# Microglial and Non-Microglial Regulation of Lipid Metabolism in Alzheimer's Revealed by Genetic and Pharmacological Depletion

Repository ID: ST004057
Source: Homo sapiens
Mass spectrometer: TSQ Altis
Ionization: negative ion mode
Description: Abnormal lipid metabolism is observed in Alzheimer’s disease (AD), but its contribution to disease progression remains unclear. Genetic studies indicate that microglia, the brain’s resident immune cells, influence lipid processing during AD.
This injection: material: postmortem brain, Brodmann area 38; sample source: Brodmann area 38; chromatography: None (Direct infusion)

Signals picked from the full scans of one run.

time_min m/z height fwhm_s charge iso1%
0.75 951.6 4.4e4 36 - -
0.75 830.1 4.2e4 6 - -
0.75 970.1 4.0e4 6 - -
0.75 610.0 3.1e4 3 - -
0.75 954.1 2.8e4 6 - -
0.76 735.5 7.1e4 7 - -
0.76 831.0 5.6e4 6 - -
0.76 664.9 4.9e4 6 - -
0.76 964.8 3.8e4 8 - -
0.78 682.2 6.0e4 6 - -
0.78 802.0 5.1e4 6 - -
0.78 644.5 4.8e4 8 - -
0.78 972.8 3.5e4 10 - -
0.78 665.8 3.5e4 7 - -
0.78 894.4 3.3e4 6 - -
0.78 895.1 3.0e4 5 - -
0.79 980.5 3.5e4 9 - -
0.80 620.9 3.7e4 7 - -
0.80 974.3 3.6e4 18 - -
0.80 655.3 3.1e4 9 - -
0.82 606.8 5.8e4 10 - -
0.82 959.7 2.7e4 9 - -
0.83 783.8 7.5e4 3 - -
0.83 733.6 5.7e4 20 - -
0.83 654.7 5.2e4 6 - -
0.83 656.3 4.4e4 6 - -
0.84 618.5 4.7e4 8 - -
0.86 757.6 7.3e4 12 - -
0.86 618.2 5.5e4 23 - -
0.86 979.7 2.8e4 6 - -
0.87 619.1 7.9e4 8 - -
0.87 714.0 6.2e4 5 - -
0.87 672.1 5.1e4 6 - -
0.87 922.3 3.3e4 14 - -
0.87 942.1 2.7e4 6 - -
0.88 650.0 4.8e4 9 - -
0.88 869.7 4.6e4 5 - -
0.88 662.9 3.9e4 9 - -
0.88 956.8 1.7e4 7 - -
0.90 819.7 7.9e4 5 - -
0.90 651.8 5.6e4 5 - -
0.91 919.3 4.0e4 4 - -
0.91 881.3 3.7e4 6 - -
0.91 935.0 3.5e4 8 - -
0.92 755.9 8.2e4 6 - -
0.92 893.1 4.2e4 5 - -
0.92 831.9 3.9e4 6 - -
0.92 617.7 3.6e4 4 - -
0.92 948.1 2.9e4 10 - -
0.94 949.7 4.5e4 3 - -
0.94 926.1 2.9e4 5 - -
0.98 802.6 9.2e4 23 - -
